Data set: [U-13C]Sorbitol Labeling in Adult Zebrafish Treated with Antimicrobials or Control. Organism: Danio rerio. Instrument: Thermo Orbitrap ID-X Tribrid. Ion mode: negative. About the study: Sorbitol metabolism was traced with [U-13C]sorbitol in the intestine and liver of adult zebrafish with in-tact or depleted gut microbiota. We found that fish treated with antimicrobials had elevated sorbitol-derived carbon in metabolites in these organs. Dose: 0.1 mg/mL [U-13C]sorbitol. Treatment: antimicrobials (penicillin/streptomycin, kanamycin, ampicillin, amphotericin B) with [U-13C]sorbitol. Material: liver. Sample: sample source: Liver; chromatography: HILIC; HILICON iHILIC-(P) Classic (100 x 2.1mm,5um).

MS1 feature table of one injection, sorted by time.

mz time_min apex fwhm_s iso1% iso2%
174.952 16.36 1.6e4 3 - -
141.014 16.36 3.9e3 2 - -
111.020 16.36 2.4e3 11 - -
173.424 16.39 2.9e3 6 - -
248.975 16.39 2.5e3 8 - -
99.007 16.41 4.3e3 4 - -
88.004 16.41 3.1e3 7 - -
174.946 16.42 2.9e3 10 - -
88.041 16.43 4.0e3 5 - -
125.900 16.44 4.1e4 9 - -
120.038 16.44 1.7e4 7 - -
177.040 16.44 2.5e3 25 - -
68.996 16.45 4.8e4 3 - -
78.959 16.45 2.8e4 5 - -
174.961 16.45 2.7e4 45 - -
130.087 16.46 2.3e4 83 - -
106.041 16.46 3.5e3 3 - -
180.031 16.46 2.6e3 10 - -
248.975 16.48 3.4e3 11 - -
117.020 16.51 4.0e3 5 - -
75.009 16.52 4.7e3 3 - -
141.014 16.52 4.1e3 5 - -
125.900 16.53 4.3e4 9 - -
68.996 16.53 3.9e4 2 - -
121.032 16.53 5.5e3 7 - -
112.052 16.54 4.3e3 7 - -
88.004 16.56 2.4e3 5 - -
131.036 16.57 2.5e3 9 - -
174.952 16.58 1.7e4 10 - -
272.926 16.60 3.4e3 5 - -
147.030 16.60 3.2e3 10 - -
120.038 16.62 1.9e4 4 - -
82.041 16.62 3.9e3 8 - -
115.041 16.62 2.7e3 6 - -
123.989 16.62 2.4e3 10 - -
68.996 16.64 4.8e4 4 - -
78.958 16.65 2.9e3 7 - -
89.026 16.65 2.5e3 5 - -
88.041 16.66 3.4e3 11 - -
174.966 16.67 4.4e3 5 - -
113.989 16.67 3.5e3 5 - -
111.020 16.67 3.0e3 9 - -
147.030 16.68 2.7e3 4 - -
78.959 16.69 2.9e4 5 - -
180.031 16.69 3.4e3 12 - -
248.975 16.69 3.2e3 8 - -
125.900 16.70 3.2e4 4 - -
106.041 16.70 2.9e3 6 - -
73.030 16.72 2.6e4 26 - -
116.036 16.72 2.7e3 11 - -
174.969 16.73 2.4e3 21 - -
99.008 16.74 3.9e3 5 - -
141.013 16.75 2.8e3 2 - -
174.973 16.75 2.3e3 16 - -
174.951 16.76 1.4e4 4 - -
78.959 16.77 2.8e4 6 - -
120.038 16.77 1.8e4 14 - -
283.266 16.77 3.2e3 5 - -
115.041 16.78 4.0e3 4 - -
89.026 16.78 3.1e3 45 - -
88.004 16.80 3.6e3 4 - -
76.970 16.80 3.4e3 19 - -
174.966 16.82 3.7e3 5 - -
134.865 16.82 2.7e3 11 - -
88.041 16.84 3.6e3 4 - -
78.959 16.85 2.6e4 4 - -
202.026 16.85 3.2e3 11 - -
125.900 16.86 3.7e4 10 - -
147.030 16.86 3.8e3 22 - -
243.011 16.86 3.3e3 5 - -
68.996 16.87 4.8e4 22 - -
174.960 16.87 3.1e4 19 - -
174.952 16.87 1.5e4 3 - -
116.036 16.87 2.5e3 4 - -
125.900 16.92 3.6e4 2 - -
78.959 16.92 2.8e4 4 - -
73.030 16.92 2.6e4 5 - -
112.999 16.93 1.1e4 51 - -
173.424 16.93 3.0e3 24 - -
130.060 16.93 2.6e3 4 - -
120.038 16.94 1.7e4 7 - -
125.900 16.95 2.9e4 2 - -
87.009 16.95 4.7e3 4 - -
156.950 16.95 3.6e3 28 - -
125.900 16.97 4.0e4 10 - -
134.866 16.99 2.9e3 18 - -
88.004 16.99 2.6e3 10 - -
110.025 16.99 2.6e3 7 - -
78.959 17.00 2.7e4 4 - -
135.045 17.00 2.7e3 3 - -
145.050 17.02 4.0e3 8 - -
78.959 17.03 2.5e4 2 - -
174.952 17.04 1.5e4 3 - -
111.020 17.05 2.8e3 5 - -
101.025 17.06 5.0e3 5 - -
82.041 17.06 3.4e3 5 - -
116.035 17.07 3.8e3 6 - -
147.030 17.08 3.4e3 8 - -
78.959 17.09 2.9e4 7 - -
174.951 17.10 1.6e4 4 - -
